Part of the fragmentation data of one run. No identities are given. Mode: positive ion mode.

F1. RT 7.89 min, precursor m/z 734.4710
strong (>30%): 734.472
medium (5-30%): 120.967 164.006 167.979 301.212 413.212 415.222 478.233 575.500 590.519 597.488 732.451
weak (<5%): 691.430

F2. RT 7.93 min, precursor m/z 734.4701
strong (>30%): 734.471
medium (5-30%): 167.980 185.992 413.202 415.216 478.233 575.498 597.487 695.461 732.458
weak (<5%): 691.432

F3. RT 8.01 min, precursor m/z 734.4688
strong (>30%): 734.469
medium (5-30%): 164.008 167.982 413.209 478.240 575.504 590.527 597.486 695.466 732.464
weak (<5%): 185.993 301.214 480.244

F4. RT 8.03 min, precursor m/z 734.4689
strong (>30%): 734.472
medium (5-30%): 164.005 167.980 185.990 413.208 415.213 478.227 480.237 575.507 597.492 695.464 732.460
weak (<5%): 124.938 273.179 414.204 691.432

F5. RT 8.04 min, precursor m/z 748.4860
strong (>30%): 748.485
medium (5-30%): 167.983 185.989 195.001 415.220 429.240 478.231 577.514 578.514

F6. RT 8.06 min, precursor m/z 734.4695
strong (>30%): 734.471
medium (5-30%): 120.962 164.009 167.980 299.194 301.214 413.205 415.221 435.184 478.221 480.250 575.509 597.489 695.456 732.456
weak (<5%): 479.247 590.522 691.420

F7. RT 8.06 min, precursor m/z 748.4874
strong (>30%): 748.487
medium (5-30%): 167.979 185.992 195.001 429.236 478.230 577.515 578.520
weak (<5%): 413.212 415.221 492.247 611.506

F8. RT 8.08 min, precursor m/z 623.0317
strong (>30%): 477.989 540.004 558.017 623.033
medium (5-30%): 287.947 311.946 329.959 331.953 351.959 353.956 393.972 413.978 415.972 455.988 457.982 475.994 541.010 620.447

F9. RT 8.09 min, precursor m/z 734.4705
strong (>30%): 734.467
medium (5-30%): 120.965 164.009 167.981 301.212 413.207 415.219 478.230 563.502 575.502 590.503 597.486 691.414 731.519 732.458

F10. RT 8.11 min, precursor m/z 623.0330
strong (>30%): 540.007 623.032
medium (5-30%): 331.953 351.959 393.970 413.976 415.971 455.986 457.987 475.994 477.991 541.008 558.017 620.451
weak (<5%): 289.943 352.951 391.975 619.445

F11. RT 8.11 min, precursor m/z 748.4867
strong (>30%): 748.489
medium (5-30%): 167.985 185.994 413.200 478.230
weak (<5%): 195.002 415.215 705.442

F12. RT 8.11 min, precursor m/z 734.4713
strong (>30%): 732.458 734.470
medium (5-30%): 120.967 167.981 185.992 301.213 413.210 415.225 478.225 479.233 575.523 590.518 597.485 695.466

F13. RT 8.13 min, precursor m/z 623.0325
strong (>30%): 540.006 558.021 623.031
medium (5-30%): 331.950 351.959 393.972 413.977 415.975 455.989 475.999 477.992 541.008 620.445
weak (<5%): 352.949 371.965 395.966 456.992 457.983

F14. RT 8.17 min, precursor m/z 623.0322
strong (>30%): 540.004 623.032
medium (5-30%): 311.950 331.954 351.964 393.968 395.965 413.971 415.972 455.990 457.980 475.996 477.990 541.008 558.018 619.450 620.446
weak (<5%): 621.415

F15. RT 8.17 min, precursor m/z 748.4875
strong (>30%): 748.486
medium (5-30%): 167.983 185.991
weak (<5%): 124.938 195.011 301.212 415.232 427.223 577.521 578.528 705.446 746.485

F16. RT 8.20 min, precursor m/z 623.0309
strong (>30%): 540.006 623.032
medium (5-30%): 331.955 333.950 393.969 413.975 415.971 455.989 457.985 475.991 477.984 478.985 541.014 558.017 621.426
weak (<5%): 289.945 373.963 559.019

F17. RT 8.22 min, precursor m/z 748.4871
strong (>30%): 748.488
medium (5-30%): 167.980 185.989 413.203 427.222 478.232 492.252 705.450
weak (<5%): 164.012 195.001 313.212 415.218 577.517

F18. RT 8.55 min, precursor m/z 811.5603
strong (>30%): 748.485 749.488
medium (5-30%): 493.336 583.887 750.487 809.540 811.566
weak (<5%): 583.395

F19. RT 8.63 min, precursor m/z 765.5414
strong (>30%): 765.543
medium (5-30%): 706.437 763.523

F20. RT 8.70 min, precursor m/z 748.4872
strong (>30%): 709.380 748.485
medium (5-30%): 167.982 185.991 301.210 313.210 427.221 492.246 710.388 711.376
weak (<5%): 195.004 415.216 693.357 705.443 712.376

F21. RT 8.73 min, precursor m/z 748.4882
strong (>30%): 709.379 710.384 748.487
medium (5-30%): 167.980 427.222 492.243 711.380 712.379
weak (<5%): 185.992 301.213 415.221 705.453

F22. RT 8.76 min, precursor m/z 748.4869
strong (>30%): 709.380 748.487
medium (5-30%): 167.980 185.991 301.209 427.219 492.246 710.387 711.375
weak (<5%): 415.218 428.220 449.205 470.264 480.252 551.326 607.395 685.426 705.441

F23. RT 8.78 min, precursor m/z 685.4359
strong (>30%): 685.436
weak (<5%): 120.966 164.008 521.456 543.435

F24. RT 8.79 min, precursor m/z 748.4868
strong (>30%): 748.486
medium (5-30%): 167.980 427.222 492.249 709.384 710.383 711.383
weak (<5%): 124.938 185.990 301.208 415.225 449.202 480.248 493.252 551.329 685.436 705.449 706.445

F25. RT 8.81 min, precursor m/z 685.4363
strong (>30%): 685.436
weak (<5%): 95.087 120.967 150.056 164.008 521.456 522.461 543.439 544.439 641.418 642.418

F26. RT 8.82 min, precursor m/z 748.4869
strong (>30%): 748.485
medium (5-30%): 167.980 185.991 427.223 492.243 709.379 710.380
weak (<5%): 195.002 415.217 428.226 480.240 705.451 711.379

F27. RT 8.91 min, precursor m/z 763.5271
strong (>30%): 763.526
weak (<5%): 167.054 241.098 299.065 300.066 706.432 760.485 761.499

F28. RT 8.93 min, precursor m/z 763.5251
strong (>30%): 763.527
medium (5-30%): 760.481 761.488
weak (<5%): 438.287

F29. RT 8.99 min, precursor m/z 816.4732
strong (>30%): 748.489 749.493
medium (5-30%): 415.217 427.222 734.474 750.489
weak (<5%): 167.980 492.257 797.311

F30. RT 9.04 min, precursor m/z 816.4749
strong (>30%): 748.486 749.490
medium (5-30%): 750.492

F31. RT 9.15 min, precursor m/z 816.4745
strong (>30%): 748.484 749.491
medium (5-30%): 750.491
weak (<5%): 184.073

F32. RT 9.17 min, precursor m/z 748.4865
strong (>30%): 748.485
medium (5-30%): 167.981 185.991 427.224 492.247
weak (<5%): 124.938 164.009 195.003 301.212 313.211 415.222 449.205 480.245 493.246 589.512 611.500 705.444 706.446

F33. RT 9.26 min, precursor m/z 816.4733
strong (>30%): 748.486 749.491
medium (5-30%): 184.073 226.953 750.490

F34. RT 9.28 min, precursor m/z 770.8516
strong (>30%): 195.004 226.953
medium (5-30%): 158.964 362.928 430.915 577.517 578.519 599.508 600.499 706.433
weak (<5%): 90.978 176.997 195.999 579.531

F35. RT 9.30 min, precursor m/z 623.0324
strong (>30%): 540.007 623.031
medium (5-30%): 289.942 331.954 351.962 393.972 413.977 415.973 455.988 475.994 477.988 541.007 558.016
weak (<5%): 291.937 311.947 395.965 457.982 559.017

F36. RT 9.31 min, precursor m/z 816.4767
strong (>30%): 184.073
medium (5-30%): 185.079 427.227 748.487 749.483
weak (<5%): 750.484

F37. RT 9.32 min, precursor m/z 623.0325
strong (>30%): 477.990 540.005 623.031
medium (5-30%): 289.943 331.954 351.961 393.972 413.977 415.974 455.988 457.981 475.995 478.981 541.011 558.016
weak (<5%): 333.951

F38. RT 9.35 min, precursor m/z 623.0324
strong (>30%): 477.989 540.005 623.032
medium (5-30%): 289.944 331.954 351.959 393.971 413.979 415.974 455.986 457.982 475.992 541.009 558.019
weak (<5%): 269.938 290.930 353.956

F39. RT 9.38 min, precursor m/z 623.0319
strong (>30%): 477.989 540.005 558.016 623.032
medium (5-30%): 289.944 331.954 351.960 393.970 413.976 415.973 455.986 457.983 475.994 541.007
weak (<5%): 291.941 333.950 353.958 478.985

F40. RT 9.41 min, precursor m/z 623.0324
strong (>30%): 540.006 623.032
medium (5-30%): 289.943 331.955 351.959 393.972 413.979 415.973 455.987 457.984 475.993 477.990 541.009 558.017
weak (<5%): 125.992 291.940 395.965 478.988

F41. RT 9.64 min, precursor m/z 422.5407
strong (>30%): 131.002 149.012 167.022
medium (5-30%): 112.993 132.005

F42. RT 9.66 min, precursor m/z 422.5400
strong (>30%): 131.002 149.012 167.023
medium (5-30%): 119.002 164.985 393.973

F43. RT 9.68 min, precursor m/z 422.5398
strong (>30%): 131.002 149.013 167.025 376.519
medium (5-30%): 288.488 317.496 328.502 385.529

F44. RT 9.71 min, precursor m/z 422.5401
strong (>30%): 131.003 149.013 167.023 376.516
medium (5-30%): 297.494 317.494

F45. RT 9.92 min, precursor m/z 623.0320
strong (>30%): 477.990 540.006 623.032
medium (5-30%): 289.944 331.955 351.961 393.970 413.977 415.972 455.988 457.982 475.995 541.009 558.016
weak (<5%): 269.938 291.940 353.957 395.967

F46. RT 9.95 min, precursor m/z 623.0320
strong (>30%): 477.990 540.006 623.032
medium (5-30%): 289.943 331.954 351.961 393.971 413.977 415.973 455.987 475.993 541.008 558.016
weak (<5%): 269.937 395.968 457.983

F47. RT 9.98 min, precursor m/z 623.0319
strong (>30%): 477.990 540.006 623.032
medium (5-30%): 289.946 331.954 351.961 393.972 413.977 415.973 455.987 475.994 541.009 558.017
weak (<5%): 287.948 457.984 478.988

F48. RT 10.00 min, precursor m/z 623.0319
strong (>30%): 477.989 540.005 558.016 623.031
medium (5-30%): 289.942 331.953 351.960 393.970 413.978 415.973 455.989 457.984 475.993 541.008
weak (<5%): 287.947 290.926 353.958 373.963

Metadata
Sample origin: Escherichia coli
Instrument: impact HD
Sample: extract: methanol-water (4:1)
Study: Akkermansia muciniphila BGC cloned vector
